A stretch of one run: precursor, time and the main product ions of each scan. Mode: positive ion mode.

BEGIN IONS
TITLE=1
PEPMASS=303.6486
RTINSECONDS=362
251.0935 13
241.1075 16
240.0995 66
237.0822 12
236.9846 12
228.9760 12
212.2349 11
198.9695 19
192.9577 11
184.0748 100
181.0258 31
166.0624 22
162.9474 36
154.9460 13
124.9999 35
112.9910 17
105.0012 12
104.1082 30
END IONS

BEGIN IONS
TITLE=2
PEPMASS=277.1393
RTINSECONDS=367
233.0317 24
227.0268 26
217.0347 17
191.0211 21
177.0124 19
171.0901 16
165.0354 18
158.9959 20
156.0368 100
149.0118 32
147.0319 30
139.0335 21
134.9456 19
131.0016 92
127.0403 20
118.0270 40
116.0548 16
97.0276 19
END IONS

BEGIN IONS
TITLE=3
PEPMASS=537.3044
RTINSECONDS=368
537.3011 100
497.2658 14
450.5161 14
431.8276 15
412.0388 15
400.8091 16
393.0732 15
387.1417 15
357.2231 12
339.2164 13
323.1728 12
298.9027 14
293.1400 13
279.1597 14
259.0827 16
240.1092 15
116.0654 14
104.1069 12
END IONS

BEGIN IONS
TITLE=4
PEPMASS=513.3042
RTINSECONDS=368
513.3026 100
496.2323 9
495.2885 7
437.3289 8
413.2598 8
372.8078 9
371.8248 7
369.2427 8
350.9467 8
342.2030 8
297.8954 9
277.0389 7
214.1776 7
185.0404 9
163.1469 7
151.1488 8
107.0948 10
104.1133 10
END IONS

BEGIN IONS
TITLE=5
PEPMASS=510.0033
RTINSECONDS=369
500.0034 54
482.2737 46
480.4747 59
473.3210 43
457.0193 50
453.7449 46
432.0964 42
405.3922 51
395.4811 100
371.8862 41
350.8683 41
325.8832 42
320.0142 47
312.2648 44
311.2739 50
203.0287 64
184.0710 50
150.9727 41
END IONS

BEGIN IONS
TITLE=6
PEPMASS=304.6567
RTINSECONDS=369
269.1017 13
266.1140 12
240.1009 54
239.0833 11
210.9712 13
192.9610 11
186.0771 11
185.0803 13
184.0728 100
181.0269 28
172.9522 15
162.9453 16
158.0387 12
150.0351 13
136.9307 20
124.9995 24
112.9921 23
104.1060 18
END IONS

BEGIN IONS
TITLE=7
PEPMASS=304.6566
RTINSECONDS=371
295.1421 23
282.1670 22
280.9428 27
279.1263 26
267.9130 24
266.1089 23
244.9158 20
241.0970 30
240.1019 75
212.2426 34
209.0446 30
184.0727 100
166.0602 21
128.9856 20
125.0019 52
120.9901 21
112.9917 50
93.0670 20
END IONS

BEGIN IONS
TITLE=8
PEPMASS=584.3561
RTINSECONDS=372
563.3878 14
533.4445 17
528.2813 16
527.2906 18
526.2831 39
525.8917 16
525.3853 18
525.2849 100
511.8432 16
481.2553 34
476.5652 15
453.8169 14
449.5196 14
402.8276 16
324.9066 19
322.8651 14
206.9465 19
162.9538 15
END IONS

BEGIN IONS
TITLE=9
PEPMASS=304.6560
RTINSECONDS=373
262.9249 56
245.8950 49
244.9211 45
240.0991 90
228.9843 62
228.9217 39
210.9676 64
192.9562 75
184.0707 100
180.9575 50
169.0433 38
162.9454 46
158.0349 63
154.9441 52
136.9305 72
116.9870 41
112.9907 77
104.1060 74
END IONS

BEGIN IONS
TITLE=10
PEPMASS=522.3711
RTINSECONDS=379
505.3704 7
504.3718 7
433.2993 7
237.1539 14
236.1495 66
185.0738 7
184.0737 100
162.1147 5
END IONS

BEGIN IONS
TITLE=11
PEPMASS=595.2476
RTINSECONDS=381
595.2490 100
586.3427 13
577.2337 13
557.2817 16
535.2162 16
519.2413 13
388.2551 13
369.2370 18
357.0271 22
331.2167 18
313.2031 30
300.9855 37
283.9902 15
282.9825 52
269.0222 13
264.9656 32
241.9666 13
167.0236 13
END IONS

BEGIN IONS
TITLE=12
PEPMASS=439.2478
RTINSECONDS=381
439.2449 4
420.2842 6
364.2620 6
285.3026 8
284.2975 30
268.2863 5
267.2879 24
266.2845 100
155.0117 9
112.1158 4
END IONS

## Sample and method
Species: Acropora yongei
Instrument: maXis
Preparation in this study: Coral tissue extracted in 70% methanol, amitriptyline standard added, methanol blanks on 96-well plates; UPLC C18 with maXis Q-TOF, positive ESI, data-dependent MS/MS.
Sample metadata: method: C18 UPLC, positive ESI, maXis Q-TOF; extract: 70% methanol; material: coral tissue extract
Dataset: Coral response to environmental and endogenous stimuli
